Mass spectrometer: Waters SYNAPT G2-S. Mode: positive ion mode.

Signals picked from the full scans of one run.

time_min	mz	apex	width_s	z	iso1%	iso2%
17.53	751.5194	6.4e2	90	-	-	-
17.53	355.2167	5.6e2	139	-	-	-
17.53	207.1491	5.5e2	135	-	-	-
17.53	681.4986	4.8e2	25	-	-	-
17.53	482.4019	4.7e2	29	-	-	-
17.53	792.6599	4.4e2	20	-	-	-
17.53	697.6502	4.1e2	45	-	-	-
17.59	341.3518	9.9e2	95	-	-	-
17.59	167.1541	9.1e2	111	-	-	-
17.67	538.1622	2.6e3	254	1	39	-
17.67	779.1389	1.0e3	45	-	-	-
17.67	432.2796	1.0e3	123	-	-	-
17.67	417.0347	8.3e2	159	-	-	-
17.67	369.4268	7.0e2	69	-	-	-
17.67	827.6461	6.7e2	71	-	-	-
17.67	842.6713	6.6e2	49	-	-	-
17.67	768.7063	6.0e2	69	-	-	-
17.67	579.5362	5.6e2	37	-	-	-
17.67	780.1620	5.1e2	37	-	-	-
17.67	716.5443	4.9e2	20	-	-	-
17.67	809.7382	4.8e2	74	-	-	-
17.67	194.1168	4.4e2	66	-	-	-
17.67	711.2085	4.2e2	66	-	-	-
17.73	752.2336	2.1e3	144	-	-	-
17.73	837.2482	9.9e2	41	-	-	-
17.73	665.4527	8.2e2	62	-	-	-
17.73	241.2730	7.7e2	57	-	-	-
17.73	195.1225	7.7e2	132	-	-	-
17.73	841.6748	6.8e2	57	-	-	-
17.73	328.2038	4.8e2	41	-	-	-
17.73	228.2320	4.4e2	78	-	-	-
17.79	520.3300	1.1e3	216	-	-	-
17.79	283.1750	1.0e3	132	-	-	-
17.79	227.1856	9.0e2	32	-	-	-
17.79	327.0765	6.8e2	61	-	-	-
17.79	614.4798	6.2e2	41	-	-	-
17.79	250.1807	5.9e2	37	-	-	-
17.79	218.1076	4.0e2	25	-	-	-
17.87	537.1640	3.5e3	242	-	-	-
17.87	124.0870	1.1e3	238	-	-	-
17.87	564.3573	8.4e2	147	-	-	-
17.87	615.1727	6.3e2	45	-	-	-
17.87	817.6527	6.3e2	29	-	-	-
17.87	220.1697	6.1e2	132	-	-	-
17.87	563.5033	5.1e2	42	-	-	-
17.87	845.7099	5.0e2	37	-	-	-
17.87	389.3989	4.8e2	37	-	-	-
17.87	149.0600	4.6e2	94	-	-	-
17.87	651.1423	4.1e2	54	-	-	-
17.87	272.2578	3.4e2	37	-	-	-
17.93	750.5197	1.0e3	111	-	-	-
17.93	782.7277	7.7e2	98	-	-	-
17.93	579.5306	6.3e2	37	-	-	-
17.93	358.0682	6.1e2	49	-	-	-
17.93	212.2013	6.0e2	152	-	-	-
17.93	112.1120	5.1e2	45	-	-	-
18.01	214.2530	1.8e3	267	-	-	-
18.01	219.1867	1.4e3	262	-	-	-
18.01	177.1121	1.2e3	238	-	-	-
18.01	750.5287	1.1e3	115	-	-	-
18.01	210.1848	9.9e2	172	-	-	-
18.01	519.1418	9.9e2	37	-	-	-
18.01	181.1334	7.2e2	189	-	-	-
18.01	374.3427	6.8e2	22	-	-	-
18.01	281.1862	6.0e2	140	-	-	-
18.01	733.5574	5.6e2	32	-	-	-
18.01	789.6097	5.5e2	32	-	-	-
18.01	780.6978	4.8e2	41	-	-	-
18.01	335.1678	4.3e2	41	-	-	-
18.01	402.4095	4.2e2	29	-	-	-
18.07	459.4737	2.0e3	159	-	-	-
18.07	309.1887	1.0e3	193	-	-	-
18.07	549.4831	9.5e2	135	-	-	-
18.07	640.5820	8.9e2	160	-	-	-
18.07	363.3094	7.4e2	123	-	-	-
18.07	207.1853	7.1e2	118	-	-	-
18.07	225.1965	6.7e2	238	-	-	-
18.07	175.1325	6.6e2	127	-	-	-
18.07	411.3722	6.1e2	81	-	-	-
18.07	228.1042	6.0e2	32	-	-	-
18.07	831.6932	5.9e2	24	-	-	-
18.07	305.1862	5.3e2	78	-	-	-
18.07	154.1234	4.9e2	29	-	-	-
18.07	684.5639	3.9e2	50	-	-	-
18.07	306.2177	3.3e2	34	-	-	-
18.15	311.2040	1.1e3	155	-	-	-
18.15	822.7520	1.0e3	95	-	-	-
18.15	787.6122	8.3e2	62	-	-	-
18.15	227.2013	8.2e2	169	-	-	-
18.15	362.3678	7.8e2	164	-	-	-
18.15	427.3885	6.9e2	152	-	-	-
18.15	834.7582	6.4e2	71	-	-	-
18.15	193.1701	6.0e2	135	-	-	-
18.15	551.3254	5.5e2	29	-	-	-
18.15	391.3403	4.7e2	29	-	-	-
18.15	578.1260	4.4e2	62	-	-	-
18.15	535.4675	3.8e2	53	-	-	-
18.15	179.1182	3.8e2	49	-	-	-
18.21	668.6138	1.5e3	81	-	-	-
18.21	415.2522	1.2e3	181	-	-	-
18.21	277.1907	1.0e3	172	-	-	-
18.21	820.7366	8.7e2	86	-	-	-
18.21	166.1594	7.9e2	140	-	-	-
18.21	239.1486	7.9e2	233	-	-	-
18.21	693.1790	7.7e2	29	-	-	-
18.21	318.2786	5.4e2	304	-	-	-
18.21	451.3586	5.0e2	29	-	-	-
18.27	149.0234	1.7e3	209	-	-	-
18.27	296.2943	1.6e3	275	-	-	-
18.27	608.3909	1.0e3	41	-	-	-
18.27	415.2568	9.0e2	66	-	-	-
18.27	380.2940	8.9e2	74	-	-	-
18.27	376.3564	7.1e2	94	-	-	-
18.27	516.5390	6.3e2	66	-	-	-
18.27	790.5851	5.3e2	37	-	-	-
18.27	728.5815	4.9e2	57	-	-	-
18.27	503.3048	4.8e2	106	-	-	-
18.27	282.2058	4.7e2	57	-	-	-
18.35	504.1072	1.5e3	111	-	-	-
18.35	192.1381	1.4e3	226	-	-	-
18.35	786.6034	1.3e3	74	-	-	-
18.35	607.3886	1.1e3	111	-	-	-
18.35	313.3207	9.9e2	204	-	-	-
18.35	402.3522	8.6e2	29	-	-	-
18.35	182.1732	7.1e2	57	-	-	-
18.35	251.0465	6.4e2	169	-	-	-
18.35	354.2844	5.8e2	128	-	-	-
18.35	774.5983	5.1e2	29	-	-	-
18.35	202.1804	3.4e2	32	-	-	-
18.41	613.1807	4.9e3	279	-	-	-
18.41	723.5066	1.4e3	53	-	-	-
18.41	343.2953	1.4e3	188	-	-	-
18.41	794.7180	8.2e2	61	-	-	-
18.41	261.1960	7.3e2	254	-	-	-
18.41	753.2386	6.7e2	98	-	-	-
18.41	325.3306	6.3e2	34	-	-	-
18.41	218.1080	5.7e2	57	-	-	-
18.41	577.1223	5.3e2	46	-	-	-
18.41	808.7422	5.2e2	25	-	-	-
18.41	599.4996	4.4e2	49	-	-	-
18.41	495.2640	4.2e2	90	-	-	-
18.41	180.1019	4.1e2	34	-	-	-
18.49	327.2008	2.0e3	181	-	-	-
18.49	125.0712	1.5e3	250	-	-	-
18.49	242.2837	1.3e3	184	-	-	-
18.49	309.2165	1.3e3	123	-	-	-
18.49	270.3151	6.5e2	167	-	-	-
18.49	688.5148	5.0e2	29	-	-	-
18.49	196.1690	4.5e2	37	-	-	-
18.49	208.1336	4.5e2	32	-	-	-
18.49	638.6032	4.0e2	24	-	-	-
18.49	224.1748	3.5e2	37	-	-	-
18.55	310.2007	4.1e3	287	-	-	-
18.55	371.2265	1.7e3	209	-	-	-
18.55	307.2022	1.0e3	132	-	-	-
18.55	710.2063	9.9e2	86	-	-	-
18.55	374.3437	6.0e2	17	-	-	-
18.55	570.4575	6.0e2	42	-	-	-
18.55	789.6290	5.3e2	34	-	-	-
18.55	431.0800	5.2e2	49	-	-	-
18.55	428.3719	4.9e2	78	-	-	-
18.55	401.2635	4.8e2	17	-	-	-
18.55	760.5628	4.4e2	32	-	-	-
18.55	198.1858	4.2e2	57	-	-	-
18.55	834.7457	3.9e2	32	-	-	-
18.63	294.2061	1.4e3	258	-	-	-
18.63	837.2511	9.6e2	46	-	-	-
18.63	708.1254	8.5e2	139	-	-	-
18.63	803.6527	8.4e2	144	-	-	-
18.63	556.4396	7.5e2	157	-	-	-
18.63	848.7710	7.1e2	115	-	-	-
18.63	184.1692	7.1e2	151	-	-	-
18.63	292.1894	5.7e2	123	-	-	-
18.63	813.6285	5.6e2	34	-	-	-
18.63	776.5735	5.1e2	37	-	-	-
18.63	185.1653	4.9e2	140	-	-	-
18.63	236.1644	4.4e2	103	-	-	-
18.63	281.1000	3.9e2	46	-	-	-
18.63	540.1589	3.8e2	46	-	-	-
18.63	379.1917	3.4e2	25	-	-	-
18.69	137.0458	1.4e3	54	-	-	-
18.69	195.1572	1.1e3	233	-	-	-
18.69	668.6177	1.0e3	132	-	-	-
18.69	283.1749	9.5e2	120	-	-	-
18.69	537.4895	7.8e2	29	-	-	-
18.69	792.6741	7.8e2	66	-	-	-
18.69	476.3106	6.7e2	34	-	-	-
18.69	690.1992	5.7e2	78	-	-	-
18.69	351.0983	5.4e2	169	-	-	-
18.69	505.1098	4.9e2	34	-	-	-
18.69	842.6633	4.9e2	54	-	-	-
18.69	271.1510	4.9e2	69	-	-	-
18.69	324.2316	4.7e2	49	-	-	-
18.69	154.1231	4.6e2	37	-	-	-
18.69	311.2685	4.2e2	34	-	-	-
18.69	774.5879	4.0e2	41	-	-	-
18.74	845.6963	9.2e2	49	-	-	-
18.74	652.4083	8.5e2	160	-	-	-
18.74	212.1647	7.4e2	307	-	-	-
18.74	693.1741	7.3e2	62	-	-	-
18.74	347.3135	5.9e2	49	-	-	-
18.74	175.1329	5.6e2	83	-	-	-
18.74	678.4779	5.2e2	41	-	-	-
18.83	167.1546	1.5e3	90	-	-	-
18.83	689.2073	1.2e3	62	-	-	-
18.83	740.4643	6.8e2	172	-	-	-
18.83	388.2527	6.0e2	226	-	-	-
18.83	340.3929	5.1e2	54	-	-	-
18.83	327.0778	5.0e2	81	-	-	-
18.83	615.4508	4.2e2	46	-	-	-
18.83	804.6058	3.2e2	20	-	-	-
18.88	614.1796	2.2e3	242	1	27	-
18.88	324.3255	1.9e3	319	-	-	-
18.88	280.1913	7.0e2	95	-	-	-
18.88	224.1279	6.7e2	365	-	-	-
18.88	788.6235	5.2e2	29	-	-	-
18.88	500.1534	4.4e2	57	-	-	-
18.96	707.1271	1.5e3	49	-	-	-
18.96	227.1826	1.2e3	233	-	-	-
18.96	210.1833	1.1e3	62	-	-	-
18.96	696.4367	8.4e2	123	-	-	-
18.96	752.6349	5.8e2	164	-	-	-
18.96	162.0914	5.3e2	123	-	-	-
18.96	503.3056	5.3e2	45	-	-	-
18.96	103.0755	5.0e2	102	-	-	-
18.96	230.1385	4.3e2	29	-	-	-
19.02	184.1809	1.7e3	106	-	-	-
19.02	369.4256	7.1e2	20	-	-	-
19.02	241.2744	6.9e2	25	-	-	-
19.02	195.1235	6.4e2	69	-	-	-
19.02	195.1139	5.1e2	34	-	-	-
19.02	577.3694	5.0e2	34	-	-	-
19.02	358.0680	4.4e2	61	-	-	-
19.02	590.4222	4.1e2	69	-	-	-
19.10	240.2322	6.4e3	307	1	22	-
19.10	170.1655	1.7e3	90	-	-	-
19.10	237.1962	1.3e3	181	-	-	-
19.10	614.4856	7.1e2	36	-	-	-
19.10	818.6677	5.7e2	57	-	-	-
19.10	665.4197	5.7e2	29	-	-	-
19.10	633.1125	5.3e2	74	-	-	-
19.10	165.1386	5.0e2	49	-	-	-
19.10	841.6742	5.0e2	29	-	-	-
19.16	182.1903	9.8e2	177	-	-	-
19.16	307.1987	9.3e2	90	-	-	-
19.16	322.7135	7.4e2	152	-	-	-
19.16	703.5033	5.9e2	81	-	-	-
19.16	335.1227	5.9e2	41	-	-	-
19.16	496.4175	5.6e2	34	-	-	-
19.16	153.0910	5.4e2	127	-	-	-
19.16	295.2068	5.2e2	37	-	-	-
19.16	136.0619	4.6e2	78	-	-	-
19.16	236.2008	3.4e2	34	-	-	-
19.22	564.3557	1.0e3	103	-	-	-
19.22	269.2663	6.7e2	159	-	-	-
19.22	526.4289	5.9e2	49	-	-	-
19.22	575.5021	5.8e2	54	-	-	-
19.22	428.3772	5.1e2	37	-	-	-
19.22	828.5169	3.8e2	24	-	-	-
19.30	707.1352	1.1e3	135	-	-	-
19.30	138.0917	9.8e2	263	-	-	-
19.30	320.2938	7.2e2	214	-	-	-
19.30	399.3573	6.3e2	250	-	-	-
19.30	441.3198	5.5e2	41	-	-	-
19.30	274.1716	5.1e2	44	-	-	-
19.30	628.4884	4.4e2	41	-	-	-
19.30	164.1061	4.3e2	29	-	-	-
19.30	827.6457	4.3e2	20	-	-	-
19.30	567.3265	4.1e2	74	-	-	-
19.30	157.1333	4.0e2	15	-	-	-
19.30	224.1630	3.8e2	41	-	-	-
19.30	369.3471	3.3e2	41	-	-	-
19.36	210.1576	1.0e3	263	-	-	-
19.36	808.7364	6.1e2	66	-	-	-
19.36	468.3873	5.9e2	98	-	-	-
19.36	764.2116	5.5e2	78	-	-	-
19.36	810.7448	5.0e2	54	-	-	-
19.36	836.7616	4.9e2	86	-	-	-
19.36	347.7348	4.9e2	45	-	-	-
19.36	782.7189	4.5e2	61	-	-	-
19.36	137.1079	3.8e2	49	-	-	-
19.44	522.5895	1.1e3	29	-	-	-
19.44	283.0490	8.1e2	91	-	-	-
19.44	552.6295	6.9e2	32	-	-	-
19.44	380.2966	6.2e2	34	-	-	-
19.44	584.4717	5.8e2	139	-	-	-
19.44	789.6400	5.5e2	57	-	-	-
19.50	347.1817	1.0e3	54	-	-	-
19.50	710.2042	9.8e2	164	-	-	-
19.50	763.2022	6.7e2	49	-	-	-
19.50	211.1807	6.6e2	172	-	-	-
19.50	830.6714	6.5e2	69	-	-	-
19.50	371.1026	6.3e2	169	-	-	-
19.50	816.6437	5.6e2	98	-	-	-
19.50	644.4958	4.6e2	62	-	-	-
19.50	495.2616	4.5e2	29	3	89	-
19.50	119.0865	3.4e2	34	-	-	-
19.58	752.2318	2.4e3	49	1	33	-
19.58	399.2490	1.5e3	206	-	-	-
19.58	312.3622	1.1e3	250	-	-	-
19.58	311.2025	1.0e3	29	-	-	-
19.58	125.1076	8.3e2	368	-	-	-
19.58	787.5939	7.7e2	32	-	-	-
19.58	822.7532	7.6e2	71	-	-	-
19.58	427.3880	7.2e2	94	-	-	-
19.58	483.1769	7.0e2	206	-	-	-
19.58	708.1305	6.7e2	41	-	-	-
19.58	376.3591	6.7e2	32	-	-	-
19.58	250.1917	6.4e2	103	-	-	-
19.58	349.3283	6.0e2	160	-	-	-
19.58	658.5071	5.6e2	24	-	-	-
19.58	814.6229	5.5e2	71	-	-	-
19.58	523.3006	5.3e2	71	-	-	-
19.58	790.5903	5.3e2	49	-	-	-
19.58	213.2412	5.0e2	90	-	-	-
19.58	685.4289	4.6e2	57	-	-	-
19.58	158.1285	4.4e2	148	-	-	-
19.64	543.1302	8.8e2	160	-	-	-
19.64	763.2251	7.4e2	57	-	-	-
19.64	459.2755	7.3e2	98	-	-	-
19.64	371.2330	6.9e2	83	-	-	-
19.64	188.1280	5.5e2	103	-	-	-
19.64	551.5102	5.1e2	29	-	-	-
19.64	195.1227	5.1e2	32	-	-	-
19.64	423.2171	4.8e2	86	-	-	-
19.64	570.4532	4.6e2	29	-	-	-
19.64	686.5291	4.6e2	29	-	-	-
19.64	335.1664	3.8e2	41	-	-	-
19.70	781.1448	1.7e3	128	-	-	-
19.70	607.3856	1.0e3	66	-	-	-
19.70	600.4682	7.3e2	110	-	-	-
19.70	668.6066	6.8e2	37	-	-	-
19.70	577.3640	6.3e2	32	-	-	-
19.70	393.2102	6.2e2	57	-	-	-
19.70	693.4621	6.2e2	45	-	-	-
19.70	313.3220	4.9e2	73	-	-	-
19.70	335.1283	4.1e2	34	-	-	-
19.78	752.2407	2.3e3	37	-	-	-
19.78	219.1895	8.6e2	42	-	-	-
19.78	837.2469	7.8e2	54	-	-	-
19.78	327.3851	6.6e2	29	-	-	-
19.78	154.1226	5.3e2	78	-	-	-
19.78	166.1339	5.2e2	71	-	-	-
19.78	634.4483	5.2e2	57	-	-	-
19.78	540.1599	4.8e2	49	-	-	-
19.78	305.1861	4.2e2	79	-	-	-
19.78	308.2341	4.0e2	61	-	-	-
19.84	176.1070	9.3e2	321	-	-	-
19.84	509.3580	5.8e2	135	-	-	-
19.84	669.6214	5.3e2	32	-	-	-
19.84	110.0713	4.7e2	132	-	-	-
19.84	411.1817	4.3e2	29	-	-	-
19.92	343.0723	7.9e2	201	-	-	-
19.92	780.1605	7.9e2	20	-	-	-
19.92	210.1616	6.3e2	37	-	-	-
19.92	759.5597	5.6e2	57	-	-	-
19.92	207.1862	5.6e2	69	-	-	-
19.92	621.4000	5.4e2	29	-	-	-
19.92	561.3698	3.8e2	29	-	-	-
19.98	631.1097	1.2e3	49	-	-	-
19.98	320.7163	1.0e3	123	-	-	-
19.98	640.5808	6.6e2	20	-	-	-
19.98	246.7841	6.4e2	152	-	-	-
19.98	668.6251	5.5e2	29	-	-	-
19.98	334.6925	5.2e2	197	-	-	-
19.98	605.4006	5.2e2	37	-	-	-
19.98	290.1756	4.8e2	44	-	-	-
19.98	441.3198	4.4e2	57	-	-	-
19.98	570.4577	4.4e2	37	-	-	-
19.98	403.3610	3.7e2	49	-	-	-
20.06	371.3259	8.2e2	291	-	-	-
20.06	495.2646	6.6e2	20	-	-	-
20.06	614.4773	6.4e2	71	-	-	-
20.06	523.4667	6.2e2	50	-	-	-
20.06	452.6048	6.2e2	95	-	-	-
20.06	815.6496	5.7e2	49	-	-	-
20.06	244.7869	5.4e2	118	-	-	-
20.06	328.2123	5.2e2	25	-	-	-
20.06	540.4432	5.1e2	106	-	-	-
20.06	354.2844	5.1e2	50	-	-	-
20.06	732.5540	4.7e2	57	-	-	-
20.06	816.6269	4.3e2	62	-	-	-
20.06	284.2957	4.2e2	34	-	-	-
20.12	210.1854	8.7e2	118	-	-	-
20.12	489.3165	7.4e2	127	-	-	-
20.12	468.5810	6.6e2	357	-	-	-
20.12	693.4491	6.0e2	37	-	-	-
20.12	685.4425	5.8e2	74	-	-	-
20.12	665.4561	5.7e2	73	-	-	-
20.12	427.3926	5.7e2	42	-	-	-
20.12	693.1787	5.1e2	49	-	-	-
20.12	839.6305	5.0e2	24	-	-	-
20.12	687.4361	3.6e2	42	-	-	-
20.18	429.0919	1.2e3	25	-	-	-
20.18	289.1410	8.7e2	139	-	-	-
20.18	341.3520	8.3e2	123	-	-	-
20.18	439.1936	8.2e2	42	-	-	-
20.18	632.1127	6.9e2	169	-	-	-
20.18	512.4125	6.2e2	111	-	-	-
20.18	837.6050	6.1e2	24	-	-	-
